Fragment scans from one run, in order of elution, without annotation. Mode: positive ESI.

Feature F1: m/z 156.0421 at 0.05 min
- intense [> 30 %]: 72.938,113.964,131.974,156.042
- moderate [5–30 %]: 74.097,90.948,114.966,115.964,130.063,132.975,133.975
- faint [≤ 5 %]: 73.938,74.938,132.959,134.026,151.962

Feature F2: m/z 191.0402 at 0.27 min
- intense [> 30 %]: 191.040
- moderate [5–30 %]: 62.982,173.030
- faint [≤ 5 %]: 134.019,174.014,174.033,174.998

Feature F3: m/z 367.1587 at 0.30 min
- intense [> 30 %]: 140.068
- moderate [5–30 %]: 135.003,191.040,191.076
- faint [≤ 5 %]: 74.097,141.072,194.022

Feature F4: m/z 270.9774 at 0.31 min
- intense [> 30 %]: 80.948,96.922,135.003,214.006
- moderate [5–30 %]: 62.983,212.975,234.981
- faint [≤ 5 %]: 212.997

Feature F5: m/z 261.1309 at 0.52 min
- intense [> 30 %]: 261.130
- moderate [5–30 %]: 57.043,75.970,85.029,135.158,216.124
- faint [≤ 5 %]: 55.019

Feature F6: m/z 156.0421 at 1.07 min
- intense [> 30 %]: 72.938,113.964,131.974,156.042
- moderate [5–30 %]: 74.097,90.948,110.072,115.964,130.063,132.976,133.974
- faint [≤ 5 %]: 73.938,74.938,82.003,86.997,108.959,114.967,131.124,132.959

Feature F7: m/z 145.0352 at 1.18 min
- intense [> 30 %]: 122.019
- moderate [5–30 %]: 84.960,97.008,118.065
- faint [≤ 5 %]: 145.036

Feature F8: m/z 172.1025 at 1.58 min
- intense [> 30 %]: 130.967,148.977,149.941
- moderate [5–30 %]: 89.071,89.940,90.904,107.951,122.020,125.961,131.930,150.014,172.104
- faint [≤ 5 %]: 88.894

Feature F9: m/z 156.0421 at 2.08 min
- intense [> 30 %]: 72.938,113.964,131.974,156.042
- moderate [5–30 %]: 74.097,74.938,90.948,114.966,115.964,130.063,133.975
- faint [≤ 5 %]: 69.028,71.103,73.938,90.943,92.949,132.976

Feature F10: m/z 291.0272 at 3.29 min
- intense [> 30 %]: 291.027
- moderate [5–30 %]: 94.121,125.936,135.977,136.005,211.071,243.795

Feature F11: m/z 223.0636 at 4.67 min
- intense [> 30 %]: 176.980,199.997,219.091,223.063
- moderate [5–30 %]: 56.966,91.058,136.978,160.819,207.032

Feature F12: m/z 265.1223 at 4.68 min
- intense [> 30 %]: 219.090,237.101
- moderate [5–30 %]: 56.966,227.245,242.106,260.116

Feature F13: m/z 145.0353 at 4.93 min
- intense [> 30 %]: 122.019
- moderate [5–30 %]: 84.960,97.008,121.966
- faint [≤ 5 %]: 145.035

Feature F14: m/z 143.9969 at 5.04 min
- intense [> 30 %]: 84.960,122.020
- moderate [5–30 %]: 79.019,88.024,97.008,102.971,120.024,120.981,121.967
- faint [≤ 5 %]: 56.966,134.013

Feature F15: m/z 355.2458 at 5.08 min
- intense [> 30 %]: 355.245
- moderate [5–30 %]: 54.955,57.088,81.071,85.890,95.086,105.070,113.037,145.102,154.203,159.117,159.952,173.133,220.273,241.831,301.198,309.041,315.904

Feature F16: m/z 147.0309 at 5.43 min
- intense [> 30 %]: 124.015
- moderate [5–30 %]: 97.008,122.019,123.965,130.029,142.025,147.031
- faint [≤ 5 %]: 64.928

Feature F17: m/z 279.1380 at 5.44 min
- intense [> 30 %]: 233.106,251.116
- moderate [5–30 %]: 56.966,78.906,80.948,95.086,149.023,202.768,215.095,251.140,252.120

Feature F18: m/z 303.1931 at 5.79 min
- intense [> 30 %]: 285.184,303.192
- moderate [5–30 %]: 70.066,84.961,88.076,90.041,255.845,260.226,277.347

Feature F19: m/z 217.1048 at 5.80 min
- intense [> 30 %]: 217.105
- moderate [5–30 %]: 80.949,115.152,157.026,161.132
- faint [≤ 5 %]: 62.053,90.978

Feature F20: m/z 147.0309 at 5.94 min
- intense [> 30 %]: 123.965,124.015
- moderate [5–30 %]: 64.928,97.008,122.019,130.029,142.026,147.031
- faint [≤ 5 %]: 119.049

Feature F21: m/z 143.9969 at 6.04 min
- intense [> 30 %]: 79.019,84.960,88.024,121.966,122.019
- moderate [5–30 %]: 56.966,62.930,70.013,97.008,102.971,120.024,120.981,134.013
- faint [≤ 5 %]: 97.029,99.044,103.956,116.002,120.965,137.972

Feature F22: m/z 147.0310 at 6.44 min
- intense [> 30 %]: 123.965,124.015
- moderate [5–30 %]: 64.928,97.008,105.954,122.019,130.029,142.026,147.031
- faint [≤ 5 %]: 56.966

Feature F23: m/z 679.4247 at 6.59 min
- intense [> 30 %]: 341.179,359.189
- moderate [5–30 %]: 342.182,360.192,377.199
- faint [≤ 5 %]: 247.067,382.204,480.976

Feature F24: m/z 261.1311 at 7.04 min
- intense [> 30 %]: 261.131
- moderate [5–30 %]: 81.875,84.960,95.086
- faint [≤ 5 %]: 53.989

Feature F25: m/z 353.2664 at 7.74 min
- intense [> 30 %]: 353.266
- moderate [5–30 %]: 55.040,80.948,81.071,95.017,97.102,102.862,121.148,213.780,230.140

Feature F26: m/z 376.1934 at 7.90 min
- intense [> 30 %]: 335.167
- moderate [5–30 %]: 331.136,333.152,336.171
- faint [≤ 5 %]: 169.876,243.068,334.159,351.163

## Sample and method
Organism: Rattus norvegicus
MS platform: Q Exactive
Sample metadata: extract: methanol-water methanol-water (4:1); latitude and longitude as deposited: 42.06 N, 87.67 W; strain: Sprague Dawley; time: time point 4; treatment: prebiotic diet (GOS and polydextrose); method: C18 reverse phase, positive mode, Q Exactive; sleep: ad libitum; material: blood plasma
Dataset: ONR Primary - Stool and Plasma
Tags: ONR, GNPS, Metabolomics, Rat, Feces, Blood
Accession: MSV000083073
